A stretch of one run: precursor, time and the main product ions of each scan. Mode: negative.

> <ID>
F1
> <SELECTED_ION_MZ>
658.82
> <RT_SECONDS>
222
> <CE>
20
| mass/charge | Int. |
| ----- | ----- |
| 658.88 | 100 |
| 454.91 | 57 |
| 474.96 | 34 |
| 426.91 | 32 |
| 414.91 | 29 |
| 343.12 | 25 |
| 638.86 | 24 |
| 408.90 | 22 |
| 515.00 | 21 |
| 351.00 | 20 |

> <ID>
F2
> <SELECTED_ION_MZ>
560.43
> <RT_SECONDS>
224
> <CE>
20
| mass/charge | Int. |
| ----- | ----- |
| 416.95 | 100 |
| 406.95 | 69 |
| 560.14 | 62 |
| 348.98 | 58 |
| 496.76 | 56 |
| 377.03 | 54 |
| 540.90 | 54 |
| 520.88 | 53 |
| 328.99 | 49 |
| 500.89 | 49 |

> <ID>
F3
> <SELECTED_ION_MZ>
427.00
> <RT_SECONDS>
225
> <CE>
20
| mass/charge | Int. |
| ----- | ----- |
| 426.91 | 100 |
| 406.93 | 41 |
| 386.97 | 32 |
| 366.98 | 27 |
| 303.00 | 27 |
| 346.97 | 22 |
| 307.00 | 18 |
| 327.00 | 16 |
| 322.99 | 15 |
| 342.90 | 13 |

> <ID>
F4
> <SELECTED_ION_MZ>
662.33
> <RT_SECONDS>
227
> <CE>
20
| mass/charge | Int. |
| ----- | ----- |
| 345.02 | 100 |
| 380.04 | 76 |
| 452.95 | 76 |
| 538.91 | 76 |
| 457.96 | 69 |
| 438.92 | 67 |
| 448.99 | 67 |
| 440.90 | 65 |
| 516.84 | 65 |
| 374.95 | 59 |

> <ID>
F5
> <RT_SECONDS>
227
| mass/charge | Int. |
| ----- | ----- |
| 467.33 | 100 |
| 456.50 | 14 |

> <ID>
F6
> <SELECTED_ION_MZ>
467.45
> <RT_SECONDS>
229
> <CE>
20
| mass/charge | Int. |
| ----- | ----- |
| 347.02 | 100 |
| 322.98 | 96 |
| 467.26 | 96 |
| 342.96 | 86 |
| 302.93 | 79 |
| 446.95 | 73 |
| 386.97 | 70 |
| 248.97 | 63 |
| 369.82 | 58 |
| 371.81 | 58 |

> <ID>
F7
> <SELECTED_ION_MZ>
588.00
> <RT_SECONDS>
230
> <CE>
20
| mass/charge | Int. |
| ----- | ----- |
| 331.00 | 100 |
| 423.97 | 80 |
| 376.90 | 77 |
| 468.09 | 74 |
| 567.99 | 71 |
| 439.93 | 66 |
| 303.20 | 54 |
| 307.90 | 51 |
| 355.91 | 51 |
| 547.94 | 49 |

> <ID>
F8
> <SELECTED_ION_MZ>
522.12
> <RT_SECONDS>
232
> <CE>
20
| mass/charge | Int. |
| ----- | ----- |
| 521.93 | 100 |
| 441.99 | 32 |
| 401.98 | 20 |
| 313.94 | 19 |
| 353.86 | 19 |
| 349.02 | 17 |
| 481.90 | 17 |
| 413.78 | 16 |
| 501.89 | 16 |
| 400.00 | 15 |

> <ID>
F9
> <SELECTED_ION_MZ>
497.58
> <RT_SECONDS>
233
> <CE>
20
| mass/charge | Int. |
| ----- | ----- |
| 497.93 | 100 |
| 457.90 | 39 |
| 325.16 | 35 |
| 373.95 | 33 |
| 479.97 | 27 |
| 417.91 | 26 |
| 307.99 | 20 |
| 372.96 | 19 |
| 355.95 | 17 |
| 378.00 | 17 |

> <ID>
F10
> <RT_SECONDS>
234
| mass/charge | Int. |
| ----- | ----- |
| 455.24 | 100 |
| 448.29 | 43 |
| 616.50 | 29 |

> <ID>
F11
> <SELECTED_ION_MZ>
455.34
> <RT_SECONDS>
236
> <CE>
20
| mass/charge | Int. |
| ----- | ----- |
| 455.06 | 100 |
| 310.98 | 29 |
| 394.94 | 24 |
| 414.96 | 21 |
| 434.92 | 20 |
| 374.94 | 18 |
| 331.01 | 17 |
| 334.97 | 12 |
| 307.04 | 12 |
| 271.04 | 8 |

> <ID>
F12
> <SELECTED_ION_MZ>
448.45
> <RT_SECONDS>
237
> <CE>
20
| mass/charge | Int. |
| ----- | ----- |
| 412.75 | 100 |
| 388.93 | 75 |
| 322.95 | 68 |
| 408.92 | 59 |
| 334.94 | 51 |
| 428.89 | 51 |
| 316.90 | 47 |
| 430.76 | 43 |
| 304.99 | 40 |
| 368.98 | 37 |

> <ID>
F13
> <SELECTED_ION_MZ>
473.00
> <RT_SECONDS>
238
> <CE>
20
| mass/charge | Int. |
| ----- | ----- |
| 473.20 | 100 |
| 329.03 | 18 |
| 472.91 | 16 |
| 348.97 | 12 |
| 452.91 | 10 |
| 412.98 | 9 |
| 432.94 | 9 |
| 368.96 | 6 |
| 392.94 | 5 |
| 372.98 | 4 |

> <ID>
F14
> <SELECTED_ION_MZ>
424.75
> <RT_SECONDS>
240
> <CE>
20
| mass/charge | Int. |
| ----- | ----- |
| 424.93 | 100 |
| 364.96 | 49 |
| 404.94 | 47 |
| 344.98 | 37 |
| 384.90 | 35 |
| 321.01 | 16 |
| 324.91 | 16 |
| 318.92 | 16 |
| 360.80 | 14 |
| 340.96 | 10 |

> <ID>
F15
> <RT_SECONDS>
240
| mass/charge | Int. |
| ----- | ----- |
| 445.25 | 100 |
| 524.60 | 88 |

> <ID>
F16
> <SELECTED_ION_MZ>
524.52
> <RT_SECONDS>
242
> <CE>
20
| mass/charge | Int. |
| ----- | ----- |
| 524.91 | 100 |
| 283.22 | 35 |
| 504.91 | 34 |
| 340.99 | 30 |
| 464.92 | 25 |
| 360.96 | 24 |
| 444.92 | 24 |
| 350.95 | 18 |
| 404.99 | 16 |
| 301.01 | 14 |

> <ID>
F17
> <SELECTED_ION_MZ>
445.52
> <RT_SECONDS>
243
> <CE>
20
| mass/charge | Int. |
| ----- | ----- |
| 445.24 | 100 |
| 405.91 | 70 |
| 318.17 | 61 |
| 425.95 | 51 |
| 181.03 | 48 |
| 401.20 | 42 |
| 320.00 | 38 |
| 385.94 | 38 |
| 359.87 | 37 |
| 384.95 | 35 |

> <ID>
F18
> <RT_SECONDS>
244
| mass/charge | Int. |
| ----- | ----- |
| 524.00 | 100 |

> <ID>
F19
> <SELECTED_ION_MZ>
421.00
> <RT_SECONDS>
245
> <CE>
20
| mass/charge | Int. |
| ----- | ----- |
| 420.94 | 100 |
| 400.94 | 54 |
| 316.98 | 28 |
| 380.98 | 27 |
| 360.96 | 26 |
| 341.00 | 26 |
| 352.89 | 24 |
| 336.99 | 16 |
| 314.95 | 13 |
| 320.99 | 13 |

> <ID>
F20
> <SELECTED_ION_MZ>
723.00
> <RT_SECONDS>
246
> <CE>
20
| mass/charge | Int. |
| ----- | ----- |
| 722.87 | 100 |
| 518.95 | 33 |
| 702.92 | 30 |
| 478.93 | 24 |
| 558.89 | 23 |
| 317.00 | 20 |
| 538.94 | 19 |
| 622.88 | 18 |
| 498.91 | 18 |
| 662.94 | 17 |

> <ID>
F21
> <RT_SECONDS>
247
| mass/charge | Int. |
| ----- | ----- |
| 408.75 | 100 |
| 818.60 | 75 |

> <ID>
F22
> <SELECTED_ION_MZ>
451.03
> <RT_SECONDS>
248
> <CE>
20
| mass/charge | Int. |
| ----- | ----- |
| 450.92 | 100 |
| 430.90 | 53 |
| 390.94 | 46 |
| 254.21 | 40 |
| 410.92 | 34 |
| 307.00 | 32 |
| 370.91 | 25 |
| 326.98 | 25 |
| 253.29 | 18 |
| 346.96 | 17 |

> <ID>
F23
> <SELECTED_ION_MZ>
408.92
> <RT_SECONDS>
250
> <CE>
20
| mass/charge | Int. |
| ----- | ----- |
| 408.93 | 100 |
| 304.99 | 46 |
| 388.95 | 43 |
| 348.97 | 23 |
| 368.95 | 23 |
| 328.97 | 22 |
| 303.05 | 11 |
| 390.83 | 11 |
| 322.98 | 10 |
| 308.98 | 8 |

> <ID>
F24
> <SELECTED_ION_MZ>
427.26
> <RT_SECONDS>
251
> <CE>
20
| mass/charge | Int. |
| ----- | ----- |
| 426.92 | 100 |
| 406.90 | 47 |
| 386.95 | 32 |
| 366.94 | 23 |
| 346.98 | 16 |
| 321.03 | 14 |
| 323.02 | 13 |
| 303.00 | 12 |
| 307.04 | 11 |
| 342.98 | 11 |

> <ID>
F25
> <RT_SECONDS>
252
| mass/charge | Int. |
| ----- | ----- |
| 450.00 | 100 |
| 524.78 | 92 |
| 417.00 | 75 |
| 440.20 | 33 |
| 497.50 | 17 |

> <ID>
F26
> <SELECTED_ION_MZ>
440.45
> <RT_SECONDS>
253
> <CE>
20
| mass/charge | Int. |
| ----- | ----- |
| 400.97 | 100 |
| 421.00 | 85 |
| 316.93 | 76 |
| 380.95 | 71 |
| 360.93 | 61 |
| 340.94 | 50 |
| 332.97 | 50 |
| 314.96 | 29 |
| 376.89 | 24 |
| 293.01 | 23 |

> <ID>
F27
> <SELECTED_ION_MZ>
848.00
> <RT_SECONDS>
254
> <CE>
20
| mass/charge | Int. |
| ----- | ----- |
| 473.21 | 100 |
| 847.85 | 70 |
| 474.22 | 62 |
| 623.98 | 38 |
| 467.94 | 36 |
| 503.82 | 35 |
| 788.02 | 34 |
| 643.95 | 32 |
| 632.97 | 30 |
| 581.95 | 28 |

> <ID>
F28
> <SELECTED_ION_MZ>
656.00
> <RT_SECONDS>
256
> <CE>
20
| mass/charge | Int. |
| ----- | ----- |
| 655.91 | 100 |
| 615.87 | 71 |
| 535.87 | 45 |
| 656.24 | 40 |
| 376.00 | 35 |
| 555.90 | 35 |
| 378.95 | 32 |
| 358.96 | 31 |
| 596.03 | 29 |
| 369.96 | 27 |

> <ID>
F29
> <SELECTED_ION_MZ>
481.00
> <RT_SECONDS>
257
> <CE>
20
| mass/charge | Int. |
| ----- | ----- |
| 480.95 | 100 |
| 440.86 | 44 |
| 460.91 | 43 |
| 400.97 | 35 |
| 380.91 | 31 |
| 420.94 | 29 |
| 376.95 | 28 |
| 317.00 | 26 |
| 381.12 | 22 |
| 355.08 | 21 |

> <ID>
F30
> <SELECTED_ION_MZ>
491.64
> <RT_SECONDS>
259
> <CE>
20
| mass/charge | Int. |
| ----- | ----- |
| 491.96 | 100 |
| 172.09 | 44 |
| 471.92 | 27 |
| 451.95 | 22 |
| 192.99 | 15 |
| 368.02 | 13 |
| 377.97 | 11 |
| 411.95 | 11 |
| 431.94 | 11 |
| 347.97 | 11 |

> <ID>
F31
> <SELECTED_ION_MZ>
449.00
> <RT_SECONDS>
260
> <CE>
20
| mass/charge | Int. |
| ----- | ----- |
| 448.92 | 100 |
| 408.95 | 47 |
| 388.92 | 40 |
| 368.92 | 36 |
| 428.91 | 29 |
| 317.06 | 26 |
| 324.99 | 21 |
| 343.02 | 21 |
| 298.97 | 19 |
| 329.07 | 16 |

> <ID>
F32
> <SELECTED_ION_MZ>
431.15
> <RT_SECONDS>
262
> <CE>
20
| mass/charge | Int. |
| ----- | ----- |
| 430.92 | 100 |
| 390.95 | 33 |
| 370.96 | 26 |
| 410.95 | 26 |
| 350.97 | 22 |
| 307.01 | 18 |
| 326.96 | 17 |
| 412.81 | 13 |
| 330.96 | 12 |
| 323.00 | 11 |

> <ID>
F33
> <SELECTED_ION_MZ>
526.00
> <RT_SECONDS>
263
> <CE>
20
| mass/charge | Int. |
| ----- | ----- |
| 525.94 | 100 |
| 485.92 | 37 |
| 505.95 | 37 |
| 465.97 | 29 |
| 445.90 | 26 |
| 405.90 | 22 |
| 311.19 | 16 |
| 419.98 | 16 |
| 351.95 | 15 |
| 285.25 | 15 |

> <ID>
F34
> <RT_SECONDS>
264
| mass/charge | Int. |
| ----- | ----- |
| 733.75 | 100 |

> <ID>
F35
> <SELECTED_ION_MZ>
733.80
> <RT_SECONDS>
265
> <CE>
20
| mass/charge | Int. |
| ----- | ----- |
| 733.89 | 100 |
| 713.92 | 42 |
| 549.92 | 39 |
| 485.95 | 32 |
| 529.93 | 30 |
| 673.90 | 29 |
| 403.02 | 25 |
| 483.95 | 25 |
| 613.91 | 24 |
| 403.90 | 24 |

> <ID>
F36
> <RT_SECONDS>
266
| mass/charge | Int. |
| ----- | ----- |
| 489.20 | 100 |
| 456.64 | 9 |

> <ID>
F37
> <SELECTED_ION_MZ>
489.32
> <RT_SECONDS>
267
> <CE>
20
| mass/charge | Int. |
| ----- | ----- |
| 283.10 | 100 |
| 488.92 | 15 |
| 428.94 | 9 |
| 408.97 | 8 |
| 369.00 | 7 |
| 489.15 | 7 |
| 389.00 | 4 |
| 325.05 | 4 |
| 448.94 | 4 |
| 348.95 | 4 |

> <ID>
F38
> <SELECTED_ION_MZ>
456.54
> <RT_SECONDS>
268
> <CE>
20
| mass/charge | Int. |
| ----- | ----- |
| 456.92 | 100 |
| 436.96 | 36 |
| 396.95 | 35 |
| 416.96 | 32 |
| 376.97 | 23 |
| 333.01 | 18 |
| 352.97 | 17 |
| 357.00 | 17 |
| 328.98 | 14 |
| 313.02 | 13 |

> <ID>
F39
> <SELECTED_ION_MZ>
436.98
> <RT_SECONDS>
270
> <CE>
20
| mass/charge | Int. |
| ----- | ----- |
| 436.93 | 100 |
| 376.96 | 56 |
| 356.96 | 50 |
| 416.92 | 47 |
| 396.95 | 38 |
| 313.00 | 22 |
| 293.00 | 15 |
| 317.10 | 15 |
| 336.99 | 14 |
| 308.98 | 12 |

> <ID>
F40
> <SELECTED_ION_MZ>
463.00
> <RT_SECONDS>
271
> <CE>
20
| mass/charge | Int. |
| ----- | ----- |
| 462.95 | 100 |
| 402.94 | 42 |
| 442.94 | 28 |
| 422.94 | 28 |
| 383.01 | 27 |
| 319.00 | 24 |
| 339.00 | 20 |
| 362.93 | 17 |
| 316.94 | 13 |
| 298.96 | 12 |

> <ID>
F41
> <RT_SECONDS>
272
| mass/charge | Int. |
| ----- | ----- |
| 489.31 | 100 |
| 454.75 | 13 |
| 512.60 | 10 |

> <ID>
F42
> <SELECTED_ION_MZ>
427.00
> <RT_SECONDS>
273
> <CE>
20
| mass/charge | Int. |
| ----- | ----- |
| 426.93 | 100 |
| 366.99 | 36 |
| 406.89 | 35 |
| 386.95 | 31 |
| 346.98 | 24 |
| 302.95 | 15 |
| 282.96 | 14 |
| 342.95 | 13 |
| 327.01 | 13 |
| 322.93 | 12 |

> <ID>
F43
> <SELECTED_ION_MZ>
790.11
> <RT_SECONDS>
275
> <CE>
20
| mass/charge | Int. |
| ----- | ----- |
| 789.93 | 100 |
| 437.18 | 83 |
| 420.18 | 59 |
| 563.89 | 51 |
| 438.24 | 47 |
| 439.22 | 41 |
| 729.85 | 37 |
| 505.90 | 36 |
| 565.96 | 33 |
| 525.86 | 32 |

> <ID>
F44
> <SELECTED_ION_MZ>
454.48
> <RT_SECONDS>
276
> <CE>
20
| mass/charge | Int. |
| ----- | ----- |
| 434.92 | 100 |
| 394.94 | 93 |
| 331.00 | 79 |
| 310.98 | 70 |
| 414.94 | 65 |
| 454.17 | 47 |
| 374.97 | 43 |
| 354.95 | 35 |
| 306.98 | 31 |
| 304.98 | 28 |

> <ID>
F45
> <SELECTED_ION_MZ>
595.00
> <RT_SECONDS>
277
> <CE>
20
| mass/charge | Int. |
| ----- | ----- |
| 594.92 | 100 |
| 574.95 | 31 |
| 554.87 | 24 |
| 347.01 | 22 |
| 450.98 | 22 |
| 454.92 | 21 |
| 534.90 | 21 |
| 430.91 | 19 |
| 514.92 | 19 |
| 390.95 | 16 |

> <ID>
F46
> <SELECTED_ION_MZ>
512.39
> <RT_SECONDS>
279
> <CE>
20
| mass/charge | Int. |
| ----- | ----- |
| 339.20 | 100 |
| 492.92 | 35 |
| 472.90 | 33 |
| 452.91 | 26 |
| 368.94 | 25 |
| 309.02 | 22 |
| 388.94 | 19 |
| 491.96 | 19 |
| 391.91 | 18 |
| 432.90 | 17 |

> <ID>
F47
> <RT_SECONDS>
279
| mass/charge | Int. |
| ----- | ----- |
| 788.50 | 100 |
| 499.71 | 50 |
| 661.29 | 50 |

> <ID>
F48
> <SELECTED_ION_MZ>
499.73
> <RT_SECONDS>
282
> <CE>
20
| mass/charge | Int. |
| ----- | ----- |
| 499.92 | 100 |
| 242.94 | 42 |
| 459.93 | 35 |
| 439.89 | 33 |
| 326.17 | 29 |
| 356.03 | 29 |
| 479.97 | 28 |
| 325.16 | 23 |
| 419.95 | 20 |
| 359.94 | 15 |

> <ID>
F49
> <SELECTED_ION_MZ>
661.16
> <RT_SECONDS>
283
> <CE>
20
| mass/charge | Int. |
| ----- | ----- |
| 474.21 | 100 |
| 473.21 | 53 |
| 620.86 | 44 |
| 640.86 | 43 |
| 660.88 | 34 |
| 476.93 | 30 |
| 540.89 | 28 |
| 456.92 | 27 |
| 560.93 | 22 |
| 600.87 | 21 |

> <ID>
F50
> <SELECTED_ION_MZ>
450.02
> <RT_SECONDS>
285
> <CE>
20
| mass/charge | Int. |
| ----- | ----- |
| 193.00 | 100 |
| 449.92 | 51 |
| 253.21 | 31 |
| 450.14 | 30 |
| 429.95 | 22 |
| 213.00 | 15 |
| 413.76 | 14 |
| 349.90 | 12 |
| 172.10 | 12 |
| 409.92 | 11 |

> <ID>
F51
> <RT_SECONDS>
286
| mass/charge | Int. |
| ----- | ----- |
| 489.19 | 100 |
| 434.00 | 33 |
| 796.71 | 11 |

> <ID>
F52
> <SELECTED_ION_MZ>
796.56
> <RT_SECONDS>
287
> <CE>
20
| mass/charge | Int. |
| ----- | ----- |
| 796.92 | 100 |
| 656.89 | 64 |
| 736.81 | 64 |
| 716.88 | 58 |
| 778.91 | 51 |
| 776.83 | 48 |
| 474.23 | 45 |
| 552.85 | 45 |
| 442.96 | 44 |
| 696.89 | 43 |

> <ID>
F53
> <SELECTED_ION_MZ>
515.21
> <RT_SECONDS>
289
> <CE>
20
| mass/charge | Int. |
| ----- | ----- |
| 514.91 | 100 |
| 330.97 | 50 |
| 311.00 | 44 |
| 414.94 | 34 |
| 371.01 | 26 |
| 351.03 | 25 |
| 494.90 | 21 |
| 306.97 | 19 |
| 390.97 | 19 |
| 368.91 | 18 |

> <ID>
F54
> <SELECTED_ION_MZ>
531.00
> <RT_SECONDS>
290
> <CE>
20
| mass/charge | Int. |
| ----- | ----- |
| 530.92 | 100 |
| 510.95 | 45 |
| 366.95 | 31 |
| 470.93 | 31 |
| 450.92 | 29 |
| 346.99 | 22 |
| 430.92 | 22 |
| 490.93 | 22 |
| 473.23 | 19 |
| 365.04 | 17 |

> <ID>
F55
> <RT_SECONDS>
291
| mass/charge | Int. |
| ----- | ----- |
| 489.39 | 100 |
| 518.00 | 12 |
| 662.50 | 5 |
| 704.50 | 4 |

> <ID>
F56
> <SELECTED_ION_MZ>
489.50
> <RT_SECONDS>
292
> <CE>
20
| mass/charge | Int. |
| ----- | ----- |
| 283.10 | 100 |
| 489.19 | 32 |
| 283.66 | 4 |
| 489.63 | 2 |

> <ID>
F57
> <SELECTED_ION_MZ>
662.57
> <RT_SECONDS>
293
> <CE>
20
| mass/charge | Int. |
| ----- | ----- |
| 283.10 | 100 |
| 489.16 | 28 |
| 662.92 | 11 |
| 602.90 | 5 |
| 644.90 | 4 |
| 622.87 | 4 |
| 408.92 | 3 |
| 283.60 | 3 |
| 542.85 | 3 |
| 582.87 | 3 |

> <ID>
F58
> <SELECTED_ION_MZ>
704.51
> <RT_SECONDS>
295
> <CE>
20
| mass/charge | Int. |
| ----- | ----- |
| 283.09 | 100 |
| 704.89 | 42 |
| 489.24 | 29 |
| 644.84 | 17 |
| 664.87 | 16 |
| 684.89 | 16 |
| 480.90 | 12 |
| 520.91 | 11 |
| 582.85 | 11 |
| 320.98 | 10 |

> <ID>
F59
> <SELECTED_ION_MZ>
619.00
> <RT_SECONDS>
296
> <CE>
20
| mass/charge | Int. |
| ----- | ----- |
| 618.90 | 100 |
| 578.86 | 43 |
| 598.93 | 40 |
| 454.94 | 39 |
| 474.97 | 38 |
| 434.91 | 36 |
| 518.91 | 33 |
| 538.89 | 29 |
| 414.97 | 24 |
| 394.95 | 21 |

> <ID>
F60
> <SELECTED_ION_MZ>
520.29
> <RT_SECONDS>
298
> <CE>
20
| mass/charge | Int. |
| ----- | ----- |
| 519.95 | 100 |
| 474.16 | 46 |
| 380.10 | 44 |
| 329.07 | 43 |
| 420.95 | 38 |
| 335.91 | 35 |
| 315.98 | 33 |
| 462.24 | 33 |
| 373.94 | 30 |
| 436.82 | 30 |

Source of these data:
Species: Mus musculus
MS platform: ABI Sciex 5500 QTrap
Preparation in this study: Lens homogenized in PBS, chloroform/methanol extraction with NaCl phase separation, dried organic phase reconstituted in chloroform/methanol; reversed-phase C18 LC, negative mode on ABI Sciex 5500 QTrap (EMS with IDA, precursor scans).
Sample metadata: method: precursor scan 283, negative mode, C18; time: embryonic day 18.5; material: embryonic eye lens; genotype: Gpx4 knockout; sample source: Eye lens tissue
Study: Deficiency in glutathione peroxidase 4 (GPX4) results in abnormal lens development and newborn cataract
